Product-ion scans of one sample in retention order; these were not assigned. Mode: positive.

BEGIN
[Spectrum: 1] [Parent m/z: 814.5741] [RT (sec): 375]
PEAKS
184.0727; I=11
629.5468; I=26
806.5675; I=100
END

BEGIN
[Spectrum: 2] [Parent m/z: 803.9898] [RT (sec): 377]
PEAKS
146.9814; I=3
184.0728; I=72
185.0757; I=7
313.2680; I=3
599.5072; I=10
621.4836; I=36
745.4764; I=37
782.5659; I=66
783.5714; I=100
784.5764; I=46
END

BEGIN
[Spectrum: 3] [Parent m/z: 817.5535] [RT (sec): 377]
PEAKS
184.0731; I=23
645.4827; I=16
759.5710; I=7
769.4752; I=20
804.5475; I=3
806.5668; I=100
807.5697; I=13
808.5775; I=4
809.5764; I=5
END

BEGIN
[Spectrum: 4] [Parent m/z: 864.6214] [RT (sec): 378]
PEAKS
184.0732; I=11
806.5681; I=100
864.6216; I=19
END

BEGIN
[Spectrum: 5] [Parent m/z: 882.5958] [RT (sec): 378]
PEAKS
184.0737; I=14
605.5460; I=30
625.3061; I=1
782.5667; I=26
783.5713; I=38
807.5659; I=2
809.5663; I=1
822.5322; I=3
838.5118; I=2
838.5373; I=4
865.5831; I=6
882.5973; I=100
END

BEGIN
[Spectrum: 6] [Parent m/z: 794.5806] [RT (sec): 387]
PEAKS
184.0736; I=16
597.4799; I=3
605.5498; I=100
647.5008; I=5
653.5522; I=4
721.4817; I=4
758.5651; I=32
759.5760; I=7
771.4930; I=4
777.5663; I=7
780.5466; I=36
781.5590; I=6
794.5816; I=62
END

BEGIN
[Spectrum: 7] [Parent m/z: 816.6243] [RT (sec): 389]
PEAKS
184.0735; I=13
631.5652; I=4
758.5681; I=100
END

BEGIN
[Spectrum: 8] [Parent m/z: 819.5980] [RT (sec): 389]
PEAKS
184.0721; I=25
185.0761; I=5
647.4946; I=8
678.5420; I=3
721.5011; I=2
722.4763; I=2
732.5552; I=14
758.5743; I=5
759.5784; I=5
760.5785; I=24
761.5766; I=100
771.4715; I=3
780.5382; I=9
781.5624; I=9
782.5684; I=5
796.5074; I=2
807.5580; I=3
807.5739; I=3
808.5845; I=26
END

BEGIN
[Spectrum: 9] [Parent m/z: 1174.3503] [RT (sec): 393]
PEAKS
184.0715; I=11
597.4816; I=3
623.4922; I=2
721.4851; I=2
722.4717; I=2
747.4954; I=7
758.5687; I=40
759.5701; I=11
760.5735; I=3
780.5507; I=54
781.5535; I=20
782.5621; I=17
783.5667; I=4
783.5876; I=3
784.5893; I=71
785.5828; I=10
786.5861; I=4
804.5424; I=7
805.5381; I=2
805.5720; I=4
806.5662; I=100
807.5713; I=20
808.5755; I=10
809.5836; I=5
830.5648; I=4
831.5732; I=4
1174.3516; I=80
END

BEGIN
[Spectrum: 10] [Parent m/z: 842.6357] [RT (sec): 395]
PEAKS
184.0731; I=11
784.5835; I=100
842.6345; I=21
END

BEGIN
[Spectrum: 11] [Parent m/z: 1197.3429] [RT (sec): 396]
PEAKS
184.0718; I=3
623.5054; I=3
647.5007; I=3
745.4746; I=2
746.4750; I=2
747.4993; I=3
758.5648; I=3
771.4943; I=2
780.5468; I=19
781.5547; I=4
782.5759; I=4
784.5883; I=16
785.5753; I=13
786.5864; I=5
790.5797; I=4
791.5930; I=2
792.5905; I=3
804.5482; I=14
805.5088; I=3
805.5590; I=9
806.5644; I=44
807.5785; I=4
808.6020; I=4
828.5437; I=5
829.5963; I=2
830.5563; I=8
830.5820; I=8
1197.3417; I=100
END

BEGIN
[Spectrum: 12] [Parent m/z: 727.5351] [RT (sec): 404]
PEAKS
121.1013; I=1
122.1092; I=1
134.1044; I=1
203.1754; I=1
204.1845; I=1
267.2824; I=1
268.2918; I=1
269.2214; I=1
270.2277; I=1
279.2685; I=1
280.2799; I=1
361.2725; I=3
362.2783; I=10
363.2801; I=10
364.2787; I=11
365.2658; I=6
366.2665; I=6
367.2650; I=3
367.2827; I=1
485.2839; I=1
485.3041; I=1
487.2888; I=2
585.5212; I=3
586.5237; I=15
710.4771; I=1
710.5172; I=3
727.5381; I=100
END

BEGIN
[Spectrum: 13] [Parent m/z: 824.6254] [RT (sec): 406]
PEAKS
184.0725; I=14
737.5787; I=4
766.5726; I=100
824.6141; I=48
END

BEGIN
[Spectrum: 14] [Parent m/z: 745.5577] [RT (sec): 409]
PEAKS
184.0732; I=100
185.0759; I=15
186.0761; I=3
573.4879; I=5
697.4813; I=6
734.5713; I=46
735.5610; I=3
END

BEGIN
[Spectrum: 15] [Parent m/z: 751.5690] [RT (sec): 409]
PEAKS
203.1791; I=5
204.1823; I=3
269.2280; I=4
270.2302; I=3
292.3008; I=4
293.3048; I=3
361.2753; I=79
362.2778; I=100
387.2916; I=3
388.2942; I=4
390.2776; I=67
391.2814; I=58
465.3143; I=3
484.2810; I=7
485.2851; I=11
609.5226; I=6
610.5284; I=77
733.5352; I=9
END

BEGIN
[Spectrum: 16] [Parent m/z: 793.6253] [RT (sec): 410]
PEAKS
184.0733; I=59
185.0765; I=8
651.5363; I=6
652.5386; I=100
734.5695; I=7
735.5729; I=37
760.5836; I=5
END

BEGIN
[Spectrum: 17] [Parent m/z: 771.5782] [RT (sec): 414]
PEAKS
184.0735; I=45
185.0770; I=5
577.5244; I=4
599.4987; I=10
723.4932; I=16
760.5853; I=100
761.5874; I=12
762.5947; I=2
END

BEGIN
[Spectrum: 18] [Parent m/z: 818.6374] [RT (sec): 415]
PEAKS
184.0734; I=21
633.5817; I=3
760.5851; I=100
END

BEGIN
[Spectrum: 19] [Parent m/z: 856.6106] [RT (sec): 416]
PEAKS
651.5377; I=8
673.5144; I=98
797.5085; I=100
END

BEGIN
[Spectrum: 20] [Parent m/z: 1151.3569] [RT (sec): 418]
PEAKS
184.0722; I=9
599.4926; I=4
723.4884; I=5
734.5682; I=8
756.5581; I=3
760.5856; I=95
761.5898; I=14
782.5673; I=100
783.5649; I=12
786.6036; I=6
808.5851; I=5
1151.3580; I=58
END

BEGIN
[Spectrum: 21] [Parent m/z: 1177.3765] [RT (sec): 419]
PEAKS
184.0724; I=20
723.4923; I=7
724.4942; I=6
725.5129; I=2
734.5723; I=15
749.5255; I=2
757.5526; I=2
760.5862; I=88
761.5882; I=44
762.5897; I=12
773.5059; I=2
782.5651; I=63
783.5676; I=51
784.5758; I=19
786.5957; I=21
787.5990; I=5
808.5864; I=25
809.5687; I=2
810.6003; I=53
811.6003; I=25
812.5977; I=6
812.6281; I=3
832.5812; I=36
833.5845; I=33
834.5972; I=31
835.6030; I=2
1177.3699; I=100
END

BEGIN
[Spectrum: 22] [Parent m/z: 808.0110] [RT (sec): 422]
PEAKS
184.0735; I=70
185.0762; I=8
186.0779; I=2
603.5265; I=4
625.5167; I=10
749.5032; I=15
782.5587; I=3
783.5696; I=4
786.5952; I=92
787.6014; I=100
788.6056; I=48
END

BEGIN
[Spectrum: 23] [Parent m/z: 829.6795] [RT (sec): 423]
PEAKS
124.9995; I=1
184.0729; I=29
465.3461; I=1
506.3575; I=2
526.3341; I=1
573.4341; I=1
771.6079; I=3
811.6402; I=1
811.6750; I=3
829.6778; I=100
END

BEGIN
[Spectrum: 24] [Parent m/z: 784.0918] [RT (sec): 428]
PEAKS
184.0723; I=100
185.0746; I=5
724.4885; I=3
758.5662; I=4
759.5768; I=6
760.5879; I=10
761.5876; I=4
762.5862; I=3
780.5472; I=5
782.5663; I=11
END

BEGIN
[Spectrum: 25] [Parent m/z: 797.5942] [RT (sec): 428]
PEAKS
184.0727; I=54
185.0756; I=4
603.5339; I=3
625.5148; I=10
749.5084; I=14
786.6006; I=100
787.6019; I=10
END

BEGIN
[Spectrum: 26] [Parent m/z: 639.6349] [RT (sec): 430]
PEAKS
88.1143; I=45
264.2725; I=11
335.1815; I=2
516.5065; I=15
534.5035; I=2
534.5335; I=38
552.5145; I=3
552.5593; I=8
604.5458; I=5
621.6049; I=3
622.3253; I=15
622.4075; I=3
639.6339; I=100
END

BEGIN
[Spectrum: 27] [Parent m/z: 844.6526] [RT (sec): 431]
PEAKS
184.0736; I=11
786.6005; I=100
844.6514; I=21
END

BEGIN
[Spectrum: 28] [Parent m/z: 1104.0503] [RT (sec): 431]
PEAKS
184.0758; I=7
264.2557; I=5
264.2710; I=4
516.5062; I=6
534.5268; I=100
552.5388; I=42
760.5902; I=4
775.6188; I=7
786.6025; I=27
787.5912; I=24
787.6342; I=7
792.5674; I=12
794.5962; I=19
798.5689; I=16
801.6111; I=13
802.0667; I=11
808.5797; I=28
809.5769; I=6
810.6176; I=6
816.5536; I=4
816.5858; I=6
816.6110; I=10
833.6011; I=4
1085.8408; I=7
1104.0505; I=44
END

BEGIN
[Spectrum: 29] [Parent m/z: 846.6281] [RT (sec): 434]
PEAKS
184.0727; I=14
185.0778; I=1
661.5983; I=1
745.5845; I=1
759.5737; I=4
787.6004; I=3
788.6049; I=16
808.5917; I=1
846.6349; I=100
END

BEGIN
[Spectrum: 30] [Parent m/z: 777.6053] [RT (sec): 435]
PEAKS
184.0726; I=17
185.0753; I=6
307.2993; I=4
385.2733; I=79
386.2770; I=100
392.2920; I=51
393.2975; I=37
508.2760; I=5
509.2859; I=9
635.5388; I=5
636.5408; I=51
759.5579; I=11
775.0925; I=4
END

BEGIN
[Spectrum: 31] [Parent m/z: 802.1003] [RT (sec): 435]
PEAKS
184.0730; I=70
219.1774; I=21
220.1785; I=13
385.2746; I=100
418.2925; I=8
418.3068; I=39
418.3274; I=9
661.5634; I=32
742.5687; I=28
744.5858; I=20
744.6088; I=11
749.5153; I=11
750.5197; I=22
762.5757; I=6
767.5923; I=23
780.5213; I=9
783.5901; I=11
784.5573; I=14
786.5977; I=14
787.6015; I=12
791.5993; I=6
793.6075; I=6
793.6285; I=14
794.6127; I=38
795.6032; I=17
796.5823; I=13
796.6147; I=6
797.5990; I=6
END

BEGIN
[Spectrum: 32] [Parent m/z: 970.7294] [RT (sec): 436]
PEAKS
184.0701; I=2
262.2564; I=6
264.2679; I=7
610.5990; I=14
612.6088; I=4
621.2978; I=3
628.6041; I=77
646.6185; I=14
744.5716; I=4
782.5797; I=2
786.5976; I=8
787.5896; I=2
790.6506; I=6
812.5939; I=5
812.6196; I=2
845.5479; I=2
910.5601; I=4
952.7053; I=82
953.5690; I=2
970.7209; I=100
END

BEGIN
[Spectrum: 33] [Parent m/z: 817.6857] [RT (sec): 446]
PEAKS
184.0733; I=22
634.5292; I=2
758.5160; I=10
758.5906; I=2
759.6357; I=100
817.6777; I=27
END

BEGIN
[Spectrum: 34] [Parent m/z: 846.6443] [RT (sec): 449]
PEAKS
184.0729; I=20
661.6114; I=6
759.6323; I=2
787.5769; I=2
788.6148; I=100
846.6367; I=88
END

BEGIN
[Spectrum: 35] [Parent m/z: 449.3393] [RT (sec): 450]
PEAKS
59.0620; I=49
59.0713; I=15
350.3378; I=3
449.3383; I=100
END

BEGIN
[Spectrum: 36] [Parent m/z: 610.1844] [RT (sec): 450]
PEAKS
73.0503; I=2
147.0611; I=1
149.1311; I=1
221.0833; I=10
263.2381; I=1
265.2525; I=1
266.9968; I=6
281.0493; I=9
311.2565; I=21
313.2743; I=13
326.9607; I=2
337.2767; I=12
339.2876; I=19
355.0685; I=37
355.0952; I=1
371.1013; I=3
400.9743; I=2
400.9937; I=2
415.0418; I=5
489.0378; I=2
575.4997; I=43
593.5011; I=1
593.5271; I=4
608.2429; I=1
610.1828; I=100
END

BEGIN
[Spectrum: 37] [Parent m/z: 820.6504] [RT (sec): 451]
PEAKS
184.0729; I=17
762.5984; I=100
END

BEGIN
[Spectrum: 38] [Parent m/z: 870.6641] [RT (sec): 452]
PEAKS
184.0728; I=20
783.5754; I=2
785.5837; I=4
810.5882; I=6
810.6169; I=5
811.6503; I=2
812.6125; I=100
812.6616; I=61
END

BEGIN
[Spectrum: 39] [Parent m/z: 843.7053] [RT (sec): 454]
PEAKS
184.0734; I=17
783.6158; I=4
784.5253; I=7
784.5801; I=3
785.5759; I=4
785.6486; I=100
END

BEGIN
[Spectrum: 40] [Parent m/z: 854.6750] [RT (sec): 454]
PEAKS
184.0726; I=11
192.1356; I=2
794.6213; I=4
794.6475; I=2
796.6177; I=100
854.6731; I=36
END

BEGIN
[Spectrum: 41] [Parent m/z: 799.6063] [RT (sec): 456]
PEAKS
184.0738; I=100
185.0766; I=3
627.5349; I=7
658.5791; I=3
751.5237; I=10
781.6573; I=4
787.6064; I=2
788.6174; I=70
789.6207; I=6
799.5958; I=10
END

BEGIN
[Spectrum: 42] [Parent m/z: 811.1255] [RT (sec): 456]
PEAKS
125.0015; I=2
146.9819; I=8
184.0737; I=100
605.5482; I=10
606.5497; I=7
627.5321; I=34
628.5378; I=26
650.5864; I=3
751.5247; I=47
752.5270; I=35
774.5790; I=3
788.6179; I=24
807.9769; I=2
809.0645; I=2
809.6095; I=2
END

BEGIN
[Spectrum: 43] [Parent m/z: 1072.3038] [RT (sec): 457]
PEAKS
207.0334; I=1
223.0678; I=1
266.9991; I=2
281.0496; I=4
281.0683; I=1
295.1068; I=1
297.0856; I=2
341.0169; I=5
355.0714; I=17
371.1012; I=12
429.0898; I=14
445.1249; I=10
503.1118; I=6
519.1297; I=2
577.1204; I=1
664.4599; I=1
782.6111; I=1
810.5962; I=5
811.5856; I=1
811.6084; I=1
833.6352; I=2
1021.2590; I=1
1037.2555; I=9
1037.2798; I=1
1037.3123; I=1
1068.8680; I=1
1072.3027; I=100
END

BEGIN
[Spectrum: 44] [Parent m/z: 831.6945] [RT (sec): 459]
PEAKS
184.0729; I=26
773.6486; I=11
831.6938; I=100
END

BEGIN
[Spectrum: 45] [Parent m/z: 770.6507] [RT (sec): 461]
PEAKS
184.0730; I=85
236.2375; I=18
250.2512; I=4
254.2467; I=3
572.5844; I=7
590.5816; I=46
608.5970; I=6
629.5411; I=6
711.5151; I=4
752.6395; I=100
END

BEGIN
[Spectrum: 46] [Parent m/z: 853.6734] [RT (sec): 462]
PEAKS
184.0721; I=1
262.0454; I=1
670.6086; I=11
736.5614; I=1
793.4946; I=1
794.6044; I=13
795.6251; I=12
797.5031; I=1
810.5787; I=1
814.6177; I=1
823.6226; I=1
850.9568; I=1
853.6737; I=100
END

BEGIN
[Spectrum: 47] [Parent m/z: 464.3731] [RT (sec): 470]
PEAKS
74.0995; I=100
88.1114; I=9
149.0243; I=10
171.1361; I=9
343.0101; I=12
413.7955; I=22
431.0929; I=7
447.3185; I=31
464.3787; I=95
END

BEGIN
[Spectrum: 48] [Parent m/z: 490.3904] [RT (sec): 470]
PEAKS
55.0586; I=2
83.0898; I=4
100.1135; I=55
313.2777; I=2
391.2702; I=3
455.3404; I=3
490.3889; I=100
END

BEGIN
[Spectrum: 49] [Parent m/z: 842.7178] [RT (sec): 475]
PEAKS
184.0730; I=45
185.0769; I=5
186.0740; I=2
604.6165; I=3
659.6027; I=3
659.6241; I=2
766.6582; I=5
783.5901; I=4
784.5776; I=67
786.5981; I=100
810.6647; I=3
824.6958; I=5
END

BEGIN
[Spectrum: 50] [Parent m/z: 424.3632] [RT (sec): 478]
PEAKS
89.0629; I=7
133.0860; I=21
151.0978; I=2
177.1124; I=13
195.1214; I=4
239.1489; I=100
325.2939; I=5
407.3373; I=50
END

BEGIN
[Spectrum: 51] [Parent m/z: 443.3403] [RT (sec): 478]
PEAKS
86.0983; I=4
162.9378; I=4
184.0753; I=6
222.0181; I=4
264.2642; I=7
275.0894; I=3
295.2054; I=5
383.3417; I=6
404.3053; I=34
413.2782; I=4
413.3098; I=100
426.2647; I=14
END

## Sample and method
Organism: Homo sapiens
Method: positive mode
Material: postmortem serum
Clinical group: control (non-SIDS death)
Title: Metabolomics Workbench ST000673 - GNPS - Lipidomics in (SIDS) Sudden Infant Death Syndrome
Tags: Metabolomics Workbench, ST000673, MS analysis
